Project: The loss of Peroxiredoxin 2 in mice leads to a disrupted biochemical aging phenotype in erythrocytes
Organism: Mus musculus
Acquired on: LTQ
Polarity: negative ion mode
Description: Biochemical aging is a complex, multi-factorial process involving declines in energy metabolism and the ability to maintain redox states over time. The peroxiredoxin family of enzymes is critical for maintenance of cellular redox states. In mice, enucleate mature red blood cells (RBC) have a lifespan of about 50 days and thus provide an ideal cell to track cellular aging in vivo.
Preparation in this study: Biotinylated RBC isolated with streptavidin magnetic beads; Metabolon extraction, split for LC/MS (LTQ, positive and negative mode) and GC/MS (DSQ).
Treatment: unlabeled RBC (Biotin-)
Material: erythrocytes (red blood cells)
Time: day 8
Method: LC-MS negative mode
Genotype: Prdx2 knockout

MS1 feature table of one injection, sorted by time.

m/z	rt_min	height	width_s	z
362.2	5.42	8.6e3	3	-
384.5	5.42	8.1e3	4	-
192.3	5.42	7.7e3	5	-
463.4	5.42	7.3e3	2	-
751.3	5.42	5.4e3	2	-
792.6	5.42	4.5e3	3	-
678.6	5.42	3.8e3	5	-
392.8	5.43	1.6e4	8	-
443.2	5.43	1.3e4	2	-
432.1	5.43	1.3e4	4	-
342.4	5.43	9.0e3	4	-
470.7	5.43	8.0e3	3	-
709.4	5.43	7.8e3	7	-
436.6	5.43	7.6e3	1	-
515.6	5.43	7.3e3	2	-
605.4	5.43	7.1e3	3	-
609.4	5.43	6.6e3	5	-
428.4	5.43	5.6e3	3	-
457.2	5.44	1.4e4	3	-
321.4	5.44	1.2e4	3	-
398.5	5.44	1.0e4	3	-
660.8	5.44	9.2e3	5	-
433.4	5.44	8.2e3	4	-
358.4	5.44	7.2e3	5	-
362.5	5.44	7.1e3	8	-
314.3	5.44	6.4e3	4	-
895.3	5.44	6.2e3	3	-
458.6	5.44	6.2e3	6	-
202.2	5.44	5.0e3	17	-
910.3	5.44	4.4e3	3	-
624.7	5.44	4.3e3	6	-
672.1	5.44	4.1e3	3	-
604.5	5.44	3.3e3	2	-
570.4	5.44	1.6e4	3	1
431.4	5.44	7.3e3	7	-
414.4	5.44	6.0e3	6	-
322.4	5.44	5.0e3	3	-
667.1	5.44	4.2e3	3	-
662.8	5.45	1.3e4	5	-
413.6	5.45	1.3e4	4	-
532.6	5.45	1.2e4	3	-
852.5	5.45	1.1e4	5	-
401.4	5.45	1.0e4	6	-
690.4	5.45	9.7e3	10	-
442.4	5.45	8.4e3	7	-
533.4	5.45	7.9e3	3	-
435.3	5.45	7.1e3	4	-
416.6	5.45	6.7e3	5	-
680.4	5.45	6.2e3	10	-
593.6	5.45	5.9e3	3	-
651.7	5.45	5.5e3	3	-
836.4	5.45	5.0e3	2	-
844.2	5.45	5.0e3	3	-
226.2	5.45	4.3e3	4	-
601.5	5.45	4.2e3	2	-
126.1	5.45	4.1e3	3	-
586.4	5.45	3.0e3	4	-
378.3	5.46	1.3e4	4	-
415.0	5.46	1.0e4	9	-
506.2	5.46	9.4e3	3	-
693.3	5.46	8.3e3	4	-
550.7	5.46	7.9e3	7	-
580.2	5.46	7.1e3	4	-
720.4	5.46	6.8e3	4	-
479.4	5.46	5.7e3	1	-
863.5	5.46	4.7e3	2	-
412.7	5.46	7.4e3	3	-
507.5	5.46	5.6e3	3	-
822.2	5.46	5.3e3	5	-
462.2	5.46	5.0e3	5	-
640.6	5.46	4.7e3	4	-
356.6	5.47	1.2e4	7	-
278.3	5.47	1.1e4	7	-
455.5	5.47	1.1e4	2	-
871.2	5.47	8.2e3	4	-
216.3	5.47	6.0e3	7	-
641.6	5.47	4.8e3	4	-
712.4	5.47	4.8e3	3	-
723.8	5.47	4.2e3	3	-
388.6	5.47	1.3e4	2	-
136.1	5.47	1.2e4	8	-
853.6	5.47	1.0e4	3	-
805.4	5.47	8.4e3	6	-
423.6	5.47	8.4e3	4	-
774.2	5.47	7.2e3	3	-
111.2	5.47	6.1e3	3	-
738.6	5.47	5.3e3	3	-
176.2	5.47	5.2e3	6	-
673.3	5.47	3.6e3	5	-
601.0	5.48	1.7e4	2	-
374.3	5.48	1.6e4	3	-
314.6	5.48	1.6e4	2	-
598.1	5.48	1.5e4	2	-
543.2	5.48	1.5e4	2	-
469.2	5.48	1.5e4	4	-
575.3	5.48	1.4e4	2	-
572.4	5.48	1.4e4	3	-
209.1	5.48	1.4e4	3	-
357.4	5.48	1.3e4	7	-
275.2	5.48	1.1e4	2	-
732.6	5.48	1.1e4	2	1
454.4	5.48	1.0e4	3	-
877.6	5.48	9.5e3	11	-
573.4	5.48	9.2e3	4	-
587.4	5.48	7.5e3	3	-
775.5	5.48	7.5e3	4	-
349.4	5.48	7.0e3	2	-
466.9	5.48	5.3e3	4	-
420.8	5.49	1.7e4	3	-
887.3	5.49	1.4e4	3	-
529.4	5.49	1.3e4	2	-
181.1	5.49	1.1e4	5	-
468.6	5.49	1.1e4	2	-
464.4	5.49	9.8e3	5	-
574.2	5.49	9.5e3	3	-
486.6	5.49	8.6e3	3	-
170.3	5.49	8.4e3	10	-
245.3	5.49	7.6e3	2	-
600.5	5.49	7.3e3	2	-
890.4	5.49	7.2e3	2	-
100.3	5.49	6.8e3	13	-
818.3	5.49	6.3e3	2	-
434.6	5.49	6.2e3	4	-
595.1	5.49	6.1e3	2	-
553.5	5.49	6.1e3	3	-
578.6	5.49	5.8e3	9	-
568.5	5.49	5.3e3	4	-
602.3	5.49	3.9e3	4	-
621.6	5.49	1.5e4	3	-
326.5	5.49	1.0e4	3	-
460.5	5.49	1.0e4	6	-
659.2	5.49	9.7e3	7	-
584.2	5.49	8.3e3	3	-
637.7	5.49	6.6e3	2	-
674.7	5.49	5.8e3	3	-
695.1	5.49	5.5e3	3	-
793.2	5.49	4.9e3	5	-
547.0	5.49	4.4e3	3	-
298.4	5.50	1.5e4	5	-
392.4	5.50	1.1e4	14	-
377.4	5.50	8.7e3	5	-
845.4	5.50	7.4e3	3	-
488.2	5.50	7.1e3	4	-
868.4	5.50	6.7e3	5	-
130.2	5.50	5.7e3	5	-
668.5	5.50	5.6e3	13	-
554.7	5.50	5.2e3	6	-
736.4	5.50	5.2e3	4	-
896.4	5.50	4.9e3	4	-
160.2	5.50	4.9e3	13	-
471.0	5.50	4.6e3	5	-
231.2	5.51	1.2e4	13	-
401.0	5.51	1.1e4	5	-
304.3	5.51	1.0e4	3	-
448.4	5.51	9.5e3	8	-
536.9	5.51	8.3e3	3	-
585.2	5.51	8.2e3	3	-
856.1	5.51	5.9e3	3	-
438.5	5.51	5.6e3	3	-
515.1	5.51	4.6e3	3	-
904.0	5.51	4.5e3	8	-
786.5	5.51	4.5e3	4	-
236.5	5.51	4.3e3	3	-
549.4	5.51	4.1e3	3	-
396.4	5.51	1.4e4	2	-
354.5	5.51	9.7e3	3	-
494.7	5.51	8.3e3	3	-
591.6	5.51	8.0e3	3	-
592.6	5.51	7.8e3	7	-
196.2	5.51	7.0e3	10	-
513.3	5.51	6.2e3	4	-
902.7	5.51	6.2e3	2	-
710.5	5.51	5.7e3	5	-
626.5	5.51	4.5e3	9	-
686.3	5.51	4.2e3	7	-
627.1	5.52	1.4e4	1	1
894.2	5.52	1.2e4	9	-
663.7	5.52	1.1e4	3	-
356.2	5.52	1.0e4	3	-
723.4	5.52	1.0e4	13	-
537.4	5.52	9.4e3	6	-
344.2	5.52	9.2e3	5	-
371.1	5.52	7.8e3	5	-
612.7	5.52	7.8e3	3	-
682.9	5.52	7.4e3	4	-
334.5	5.52	7.3e3	3	-
289.1	5.52	7.2e3	4	-
429.2	5.52	6.9e3	7	-
457.3	5.52	6.7e3	2	-
613.8	5.52	6.1e3	3	-
265.3	5.52	5.9e3	6	-
394.8	5.52	4.7e3	5	-
667.6	5.52	8.9e3	3	-
722.9	5.52	8.8e3	9	-
478.5	5.52	8.8e3	8	-
731.6	5.52	7.7e3	11	-
490.3	5.52	6.5e3	2	-
217.3	5.52	4.9e3	6	-
266.5	5.52	4.3e3	3	-
470.2	5.52	4.2e3	3	-
